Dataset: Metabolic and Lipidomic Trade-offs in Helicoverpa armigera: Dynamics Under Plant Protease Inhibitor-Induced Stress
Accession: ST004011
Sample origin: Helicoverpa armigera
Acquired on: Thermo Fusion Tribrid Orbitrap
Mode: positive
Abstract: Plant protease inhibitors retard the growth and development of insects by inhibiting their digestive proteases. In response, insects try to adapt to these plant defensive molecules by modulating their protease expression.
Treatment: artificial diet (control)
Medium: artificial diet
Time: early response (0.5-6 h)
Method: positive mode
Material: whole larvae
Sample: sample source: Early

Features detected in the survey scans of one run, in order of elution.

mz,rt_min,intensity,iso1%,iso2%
995.8411,16.20,6.5e4,68,-
1127.0631,16.20,5.6e4,-,-
918.8852,16.23,8.0e4,80,-
276.1956,16.23,5.1e4,-,-
892.8698,16.23,4.4e4,-,-
384.3470,16.26,2.0e5,30,-
548.5038,16.29,6.0e4,-,-
1019.8978,16.33,4.7e5,66,-
983.8411,16.33,2.6e5,58,22
938.9025,16.33,2.6e5,23,-
1009.8565,16.33,2.0e5,68,-
942.8545,16.33,1.4e5,31,-
391.2840,16.33,1.4e5,-,-
1066.9750,16.33,4.9e4,-,-
1067.9747,16.36,6.0e4,-,-
1100.9909,16.36,5.0e4,-,-
1040.9583,16.39,6.2e5,82,-
1045.9140,16.39,1.3e5,83,-
876.7408,16.39,4.5e4,-,-
862.8589,16.45,1.2e6,65,21
888.8750,16.45,6.9e4,67,-
981.8824,16.48,5.0e5,64,22
1028.9586,16.48,3.6e5,66,-
1002.9424,16.51,1.2e6,73,-
1007.8979,16.51,3.2e5,76,-
1054.9742,16.51,1.9e5,76,-
1033.9132,16.51,7.2e4,78,-
952.9186,16.51,6.6e4,-,-
1059.9292,16.51,5.1e4,87,-
997.8569,16.51,4.5e4,58,-
880.7455,16.54,1.7e5,-,-
903.7412,16.54,1.3e5,-,-
1051.0001,16.57,5.2e4,101,-
872.7108,16.60,4.7e5,-,-
664.4572,16.60,2.7e5,26,-
512.4157,16.60,6.9e4,-,-
1195.1246,16.60,6.5e4,88,-
995.8976,16.63,5.7e5,64,24
412.8530,16.63,8.2e4,-,-
546.8310,16.66,1.2e5,-,-
1042.9738,16.69,7.2e5,77,-
1021.9134,16.69,4.3e5,69,-
1047.9292,16.69,2.0e5,74,-
877.7256,16.69,1.4e5,-,-
1011.8735,16.69,7.3e4,78,-
548.8279,16.69,7.0e4,-,-
480.8404,16.69,6.0e4,-,-
1068.9897,16.72,2.5e5,79,-
901.7259,16.72,6.3e4,66,-
740.7649,16.72,5.2e4,-,-
1073.9450,16.72,5.1e4,82,-
853.7261,16.72,4.9e4,-,-
538.5388,16.75,6.9e4,-,-
873.7142,16.78,2.7e5,30,-
810.7499,16.78,4.5e4,-,-
1004.9582,16.81,4.3e5,81,29
1030.9740,16.81,3.5e5,73,-
890.8903,16.81,2.8e5,68,20
1083.0053,16.81,2.4e5,86,-
1056.9896,16.81,2.0e5,89,-
1009.9136,16.81,1.3e5,76,34
1035.9296,16.81,8.9e4,75,22
1087.9607,16.81,7.6e4,79,35
1061.9450,16.81,6.3e4,85,-
1097.0210,16.88,1.9e5,84,-
1101.9760,16.88,5.5e4,-,-
413.2660,16.91,1.4e5,-,-
437.8749,16.94,4.4e4,-,-
898.7270,17.00,8.3e4,63,-
846.6954,17.00,4.3e4,-,-
1018.9737,17.03,6.6e5,76,28
1023.9293,17.03,1.8e5,77,26
410.8559,17.03,1.2e5,-,-
708.4949,17.03,7.2e4,-,-
1044.9895,17.06,4.1e5,85,30
1071.0053,17.06,2.7e5,81,-
537.5353,17.06,1.9e5,-,-
1049.9448,17.06,1.3e5,81,-
566.5701,17.06,9.4e4,21,-
686.4392,17.06,6.3e4,-,-
1075.9606,17.06,5.8e4,82,-
593.5980,17.10,8.5e4,-,-
1085.0208,17.16,2.7e5,80,34
1089.9763,17.16,8.7e4,78,-
672.7773,17.16,4.5e4,-,-
254.1723,17.16,4.4e4,-,-
1032.9896,17.19,1.5e5,72,29
1059.0052,17.22,3.7e5,78,28
1111.0366,17.22,3.5e5,74,29
1063.9607,17.22,1.2e5,66,25
565.5666,17.25,2.4e5,-,-
1099.0360,17.25,2.0e5,90,37
685.4358,17.25,1.5e5,-,-
1115.9923,17.25,8.0e4,79,27
684.8029,17.25,7.7e4,-,-
1103.9914,17.25,6.3e4,85,-
674.7741,17.25,4.7e4,-,-
742.7618,17.25,4.4e4,-,-
406.3289,17.28,3.4e5,27,-
1073.0207,17.28,1.8e5,-,-
707.4913,17.28,1.4e5,-,-
1125.0527,17.28,8.4e4,92,41
478.8434,17.34,8.5e4,-,-
616.8154,17.37,7.3e4,-,-
1074.0244,17.40,1.2e5,42,-
1048.0088,17.40,7.7e4,43,-
1077.9761,17.40,4.9e4,68,-
614.8185,17.46,1.2e5,-,-
750.7936,17.46,1.2e5,-,-
1022.7436,17.46,7.9e4,27,-
682.8060,17.49,1.2e5,-,-
752.7905,17.52,7.5e4,-,-
818.7811,17.58,1.0e5,32,68
954.7561,17.58,9.5e4,29,-
1090.7308,17.58,7.7e4,32,-
888.7657,17.58,6.9e4,-,-
354.8944,17.58,6.7e4,-,-
559.5174,17.58,5.9e4,41,-
794.8166,17.58,5.8e4,-,-
1088.0400,17.58,5.0e4,36,-
1062.0245,17.58,4.9e4,-,-
1160.7158,17.58,4.5e4,-,-
577.8686,17.61,1.0e5,-,-
886.7677,17.61,8.9e4,-,-
1024.7408,17.61,5.1e4,-,-
599.8817,17.65,1.1e5,-,-
621.3932,17.65,1.1e5,63,-
587.5488,17.65,7.2e4,41,-
1114.0557,17.65,5.6e4,-,-
795.8151,17.65,4.9e4,-,-
643.9082,17.68,6.0e4,-,-
1158.7184,17.68,5.6e4,-,-
665.4195,17.68,5.4e4,-,-
1092.7284,17.68,5.1e4,-,-
726.8289,17.74,5.6e4,-,-
